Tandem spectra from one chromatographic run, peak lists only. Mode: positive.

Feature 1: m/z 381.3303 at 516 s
111.0378  24,
127.0320  5,
129.0503  18,
130.0446  5,
131.0258  5,
145.0428  16,
363.3211  18,
364.3225  8,
365.3020  9,
381.3303  100

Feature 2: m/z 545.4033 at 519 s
95.0847  5,
545.4036  100

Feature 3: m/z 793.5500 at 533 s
146.9826  13,
184.0732  100,
542.4913  32,
543.4921  13,
651.5350  42,
652.5381  13,
666.4839  55,
667.4814  18,
725.5538  63,
726.5596  23

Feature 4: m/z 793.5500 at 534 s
184.0732  100,
542.4919  26,
543.4895  12,
649.5145  9,
651.5372  36,
652.5385  20,
666.4846  48,
667.4859  18,
725.5557  53,
726.5613  25

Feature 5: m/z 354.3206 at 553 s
86.0957  12,
98.9856  3,
125.0010  24,
184.0739  100,
185.0781  7,
264.2693  55,
265.2719  7

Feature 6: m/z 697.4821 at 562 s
125.0011  4,
135.1166  3,
184.0738  100,
263.2360  6,
337.2740  4,
599.5029  24,
600.5074  12,
601.5114  4

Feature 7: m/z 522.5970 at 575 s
123.0425  7,
184.0717  11,
193.0846  3,
207.0975  3,
223.0956  4,
519.3932  4,
520.2614  3,
520.4155  3,
522.5976  100

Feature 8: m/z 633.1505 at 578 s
123.0424  9,
181.0869  5,
223.0645  7,
225.0433  6,
266.9998  5,
283.2629  16,
311.2981  5,
356.0752  7,
631.4995  6,
633.1466  100

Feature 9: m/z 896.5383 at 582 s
146.9813  16,
184.0723  13,
645.4841  43,
646.4871  23,
760.4796  16,
769.4835  44,
770.4828  14,
828.5502  100,
829.5507  67,
830.5641  15

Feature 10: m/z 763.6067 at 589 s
164.0084  24,
184.0736  49,
393.2984  80,
394.3025  20,
457.2326  12,
623.5009  26,
625.5190  100,
626.5221  32,
627.5326  37,
721.4788  12

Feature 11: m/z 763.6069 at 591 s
120.9669  12,
164.0090  25,
184.0735  42,
393.2974  28,
457.2335  18,
623.5007  24,
624.5067  11,
625.5200  100,
626.5242  32,
627.5353  41

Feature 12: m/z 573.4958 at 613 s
123.0425  2,
181.0804  2,
195.0987  2,
215.1270  1,
237.1103  2,
295.1503  1,
556.5029  1,
571.3161  2,
571.4683  5,
573.4964  100

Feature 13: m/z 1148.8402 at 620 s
146.9820  9,
184.0734  100,
597.4854  9,
721.4784  17,
722.4809  8,
758.5674  43,
759.5707  17,
780.5507  63,
781.5559  27,
782.5566  8

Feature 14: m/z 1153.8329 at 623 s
146.9820  9,
184.0736  100,
597.4883  9,
721.4785  14,
722.4847  7,
758.5683  31,
759.5755  16,
780.5529  55,
781.5518  27,
782.5592  7

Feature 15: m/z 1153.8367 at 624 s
146.9820  9,
184.0739  100,
597.4843  11,
721.4806  15,
722.4781  10,
758.5706  36,
759.5693  18,
780.5500  61,
781.5551  33,
782.5569  10

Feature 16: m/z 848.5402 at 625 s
146.9823  27,
184.0748  14,
575.5068  21,
597.4852  29,
598.4893  16,
721.4818  33,
722.4780  22,
780.5503  100,
781.5547  40,
782.5577  11

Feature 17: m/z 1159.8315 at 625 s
146.9822  19,
184.0739  41,
597.4870  21,
598.4886  9,
721.4787  31,
722.4803  16,
758.5696  14,
780.5533  100,
781.5552  44,
782.5590  14

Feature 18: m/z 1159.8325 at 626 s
146.9821  13,
184.0738  37,
597.4853  18,
721.4775  28,
722.4802  12,
758.5650  10,
780.5506  100,
781.5563  43,
782.5614  13,
804.5473  7

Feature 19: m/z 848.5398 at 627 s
146.9841  19,
184.0749  22,
575.5031  10,
597.4817  28,
598.4895  13,
721.4750  39,
722.4734  22,
780.5507  100,
781.5514  56,
782.5594  12

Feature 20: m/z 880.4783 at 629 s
104.1068  8,
184.0712  6,
283.0201  5,
303.9851  5,
305.9806  100,
306.9821  14,
307.9783  7,
812.5271  7,
813.5228  4,
880.4744  38

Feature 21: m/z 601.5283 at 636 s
221.1153  2,
296.1545  2,
557.4995  7,
558.5044  4,
599.3257  3,
599.5121  4,
599.5928  2,
601.5282  100

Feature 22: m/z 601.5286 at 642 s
557.4977  2,
598.3126  1,
599.3361  2,
599.4901  2,
601.5270  100

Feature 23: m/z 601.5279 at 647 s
123.0391  2,
137.0592  1,
237.1089  1,
239.1242  1,
255.1201  2,
557.5173  2,
598.3123  1,
599.3668  1,
599.5079  6,
601.5278  100

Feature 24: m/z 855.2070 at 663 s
223.0649  9,
281.0488  8,
299.0623  9,
300.0653  8,
355.0707  26,
356.0688  21,
357.0699  14,
359.0286  8,
371.1000  10,
855.2064  100

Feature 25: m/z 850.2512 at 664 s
223.0630  21,
285.0084  20,
299.0627  29,
355.0712  100,
356.0728  32,
357.0679  16,
359.0284  34,
371.1003  37,
429.0903  24,
445.1210  14

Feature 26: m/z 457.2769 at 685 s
123.0413  7,
165.0876  2,
181.0862  5,
209.0783  4,
233.1168  3,
313.1697  3,
457.2778  100

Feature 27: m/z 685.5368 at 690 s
197.0787  5,
209.0800  4,
383.3112  5,
407.3172  5,
409.3277  5,
429.2927  6,
575.5017  9,
597.4777  5,
683.4384  4,
685.5375  100

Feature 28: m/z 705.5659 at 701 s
184.0756  8,
355.2868  15,
449.3250  25,
450.3248  8,
551.5032  22,
552.5071  10,
573.4929  7,
703.4233  6,
703.5474  23,
705.5646  100

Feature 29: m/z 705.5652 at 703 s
123.0453  10,
184.0733  24,
309.1339  6,
319.1509  7,
355.2833  6,
551.4995  13,
573.4879  16,
703.4268  7,
703.5570  13,
705.5670  100

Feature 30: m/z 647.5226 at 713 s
123.0426  11,
153.0504  7,
237.1100  11,
329.1615  8,
369.3046  7,
537.4993  11,
538.4851  9,
645.3104  7,
645.4895  9,
647.5190  100

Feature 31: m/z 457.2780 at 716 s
123.0419  5,
181.0816  3,
195.1012  3,
197.0759  3,
221.1175  3,
223.0946  5,
255.1216  3,
285.1312  3,
455.2262  4,
457.2773  100

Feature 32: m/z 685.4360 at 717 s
685.2990  1,
685.4356  100

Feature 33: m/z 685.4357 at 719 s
685.4359  100

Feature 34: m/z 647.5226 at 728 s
252.2692  11,
264.2682  100,
265.2731  15,
282.2803  22,
283.2891  5,
369.2997  6,
630.6225  7,
644.5873  7,
645.4876  5,
647.5223  30

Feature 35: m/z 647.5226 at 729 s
252.2694  15,
264.2690  100,
265.2710  21,
282.2784  17,
630.6178  9,
631.6223  5,
644.5978  12,
645.4494  6,
645.6020  6,
647.5192  29

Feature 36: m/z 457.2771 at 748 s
123.0428  7,
125.0224  4,
193.0832  5,
195.0998  4,
239.0909  4,
255.1251  4,
325.1630  4,
455.2259  8,
455.2604  5,
457.2759  100

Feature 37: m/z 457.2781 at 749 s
123.0427  3,
179.0698  3,
181.0827  8,
209.0775  4,
223.0970  3,
255.1210  5,
267.1211  4,
313.1681  3,
455.2646  3,
457.2783  100

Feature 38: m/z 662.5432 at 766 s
197.0789  12,
383.3162  26,
405.2986  20,
411.3514  29,
523.4759  25,
524.4765  14,
525.4778  12,
545.4529  23,
660.4348  13,
662.5415  100

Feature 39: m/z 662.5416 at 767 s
383.3150  40,
405.3061  8,
411.3520  14,
433.3249  11,
523.4749  26,
524.4721  11,
545.4575  11,
551.3230  10,
659.4786  6,
662.5392  100

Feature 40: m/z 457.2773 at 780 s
123.0408  3,
137.0592  3,
224.1085  3,
239.1255  3,
267.1193  3,
313.1685  3,
325.1646  3,
339.1824  3,
391.8910  3,
457.2766  100

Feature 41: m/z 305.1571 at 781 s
303.1429  19,
305.1575  100

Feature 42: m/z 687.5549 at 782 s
383.3164  9,
384.3206  4,
405.2998  5,
409.3286  10,
577.5266  8,
578.5253  4,
599.4995  7,
685.3522  8,
685.4440  14,
687.5533  100

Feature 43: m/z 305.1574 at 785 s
91.0526  2,
167.9933  6,
179.0691  2,
303.1404  14,
303.3133  2,
305.1579  100

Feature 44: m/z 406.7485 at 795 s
86.0976  47,
124.9999  27,
125.9523  21,
163.0157  60,
184.0743  33,
333.1479  26,
334.1677  25,
335.1680  100,
336.1713  30,
343.1947  17

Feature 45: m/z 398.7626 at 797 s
115.9617  27,
133.9702  12,
163.0154  25,
313.2084  13,
319.1948  62,
320.1952  16,
331.2139  14,
337.2047  100,
338.2085  26,
355.2158  13

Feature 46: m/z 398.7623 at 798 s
115.9608  65,
163.0163  29,
188.9191  24,
214.9177  29,
250.9378  17,
319.1943  73,
331.2160  17,
337.2047  100,
338.2088  37,
355.2137  12

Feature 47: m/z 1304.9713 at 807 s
683.9510  24,
685.9489  9,
701.9628  100,
702.9650  17,
703.9617  45,
704.9595  7,
711.9568  23,
713.9565  8,
1304.9719  15

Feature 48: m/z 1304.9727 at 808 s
622.0246  3,
683.9552  21,
685.9489  12,
701.9603  100,
702.9614  20,
703.9597  48,
704.9704  5,
711.9553  23,
713.9572  8,
1304.9642  21

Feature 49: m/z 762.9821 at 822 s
140.0685  100,
540.0107  12,
602.0245  26,
622.0270  14,
677.9733  35,
678.9641  14,
695.9752  52,
721.9521  34,
739.9598  48,
740.9703  17

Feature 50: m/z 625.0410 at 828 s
477.9893  4,
540.0064  11,
558.0167  4,
622.0288  100,
623.0318  18

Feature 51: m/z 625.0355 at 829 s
477.9896  4,
540.0066  11,
558.0172  4,
622.0290  100,
623.0317  18

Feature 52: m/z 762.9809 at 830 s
140.0677  100,
540.0000  14,
564.0344  9,
602.0234  25,
677.9650  37,
678.9578  11,
695.9741  45,
696.9750  10,
721.9503  49,
739.9644  46

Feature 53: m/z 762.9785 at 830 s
140.0687  100,
539.9961  9,
602.0216  25,
675.9662  10,
677.9611  67,
695.9795  37,
721.9543  28,
722.9628  9,
739.9672  50,
740.9677  11

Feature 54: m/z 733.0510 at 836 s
115.0388  7,
131.0019  9,
149.0141  9,
377.0168  8,
602.0294  6,
622.0333  34,
623.0387  5,
643.9498  5,
644.0096  100,
645.0250  11

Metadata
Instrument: maXis
Run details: blank or medium control
Extract: ethanol
Method: C18 RP-UPLC, Bruker maXis Impact QTOF
Material: food
Data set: ONR - Human Diet - QTOF
Tags: food
MassIVE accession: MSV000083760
